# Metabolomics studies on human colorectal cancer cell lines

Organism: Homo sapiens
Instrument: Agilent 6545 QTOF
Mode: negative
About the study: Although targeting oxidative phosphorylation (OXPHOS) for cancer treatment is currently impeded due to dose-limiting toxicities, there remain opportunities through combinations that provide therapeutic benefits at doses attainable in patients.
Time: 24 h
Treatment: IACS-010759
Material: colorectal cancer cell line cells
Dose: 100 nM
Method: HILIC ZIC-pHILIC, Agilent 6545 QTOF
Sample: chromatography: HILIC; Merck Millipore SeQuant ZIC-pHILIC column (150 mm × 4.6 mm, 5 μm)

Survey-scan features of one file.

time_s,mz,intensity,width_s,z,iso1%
1007,489.141,2.2e3,11,-,-
1007,175.077,2.1e3,10,-,-
1007,81.046,2.0e3,24,-,-
1007,189.036,4.1e3,14,-,-
1007,511.123,3.6e3,11,-,-
1007,533.107,2.6e3,6,-,-
1008,326.031,3.0e3,60,-,-
1008,533.101,2.5e3,11,-,-
1008,148.991,2.3e3,41,-,-
1008,139.015,2.1e3,32,-,-
1008,118.980,2.0e3,28,-,-
1008,544.990,2.0e3,15,-,-
1009,113.037,9.0e3,41,1,11
1009,101.037,5.4e3,44,-,-
1009,417.210,2.7e3,16,-,-
1009,87.009,2.7e3,34,-,-
1009,244.032,2.5e3,14,-,-
1009,118.952,2.5e3,14,-,-
1010,359.118,7.3e3,16,1,17
1010,155.962,2.1e3,23,-,-
1011,85.030,7.3e3,62,-,-
1011,85.041,4.3e3,60,-,-
1011,221.011,2.2e3,40,-,-
1011,122.985,7.1e3,19,-,-
1011,182.074,6.8e3,18,-,-
1012,95.962,8.8e3,19,-,-
1012,86.012,4.5e3,21,-,-
1012,122.998,3.8e3,14,-,-
1012,180.951,3.1e3,15,-,-
1013,320.022,3.5e3,15,-,-
1013,123.993,3.4e3,20,-,-
1013,282.038,2.5e3,5,-,-
1013,152.012,2.2e3,18,-,-
1013,1006.999,2.0e3,271,-,-
1013,244.077,6.9e3,20,-,-
1013,60.994,3.8e3,17,-,-
1014,444.997,2.3e3,6,-,-
1015,111.002,3.0e3,18,-,-
1015,100.040,2.3e3,13,-,-
1015,239.158,3.6e3,110,-,-
1015,373.081,3.3e3,11,-,-
1015,351.093,2.9e3,13,-,-
1015,331.000,2.5e3,41,-,-
1016,281.002,2.9e3,60,-,-
1016,418.098,2.7e3,22,-,-
1017,103.060,8.1e3,20,-,-
1019,191.072,3.2e3,13,-,-
1019,1067.044,2.8e3,21,1,36
1019,329.108,2.7e3,6,-,-
1020,368.130,2.3e3,16,-,-
1020,178.044,2.2e3,19,-,-
1020,327.121,4.9e3,9,-,-
1020,208.020,2.3e3,22,-,-
1021,191.056,7.3e3,22,-,-
1021,366.130,3.3e3,10,-,-
1021,603.985,2.0e3,6,-,-
1022,417.094,8.9e3,8,-,-
1022,519.143,2.0e3,11,-,-
1022,328.130,2.0e3,6,-,-
1022,171.002,2.7e3,5,-,-
1022,373.087,2.1e3,7,-,-
1023,315.100,5.8e3,15,-,-
1023,193.035,4.2e3,25,-,-
1023,358.059,3.3e3,17,-,-
1023,193.052,2.3e3,31,-,-
1024,337.062,6.0e3,12,1,20
1024,129.019,3.7e3,17,-,-
1024,527.096,3.2e3,12,-,-
1024,130.064,3.0e3,14,-,-
1024,550.065,2.2e3,7,-,-
1024,336.077,7.2e3,14,-,-
1024,359.044,6.8e3,12,1,20
1024,168.044,6.2e3,22,-,-
1024,359.065,3.6e3,12,-,-
1024,394.997,2.9e3,27,-,-
1024,291.153,2.5e3,5,-,-
1025,336.098,4.0e3,16,-,-
1025,337.082,3.3e3,14,-,-
1025,528.085,2.4e3,15,-,-
1026,319.047,4.6e3,13,-,-
1026,320.026,3.2e3,18,-,-
1026,63.963,3.0e3,16,-,-
1026,130.051,6.7e3,14,-,-
1026,292.133,2.7e3,16,-,-
1026,526.111,2.3e3,14,-,-
1026,238.126,2.0e3,33,-,-
1027,288.075,7.7e3,26,1,14
1027,291.130,7.0e3,16,-,-
1027,560.897,6.5e3,14,-,-
1027,189.040,2.0e3,16,-,-
1028,108.026,7.8e3,26,-,-
1028,314.115,7.7e3,15,-,-
1028,288.094,3.9e3,20,-,-
1028,292.113,3.7e3,14,-,-
1028,444.994,2.9e3,22,-,-
1028,286.059,2.2e3,22,-,-
1028,315.043,2.2e3,7,-,-
1029,109.041,7.6e3,22,-,-
1029,504.129,4.1e3,11,1,33
1029,315.023,3.3e3,11,-,-
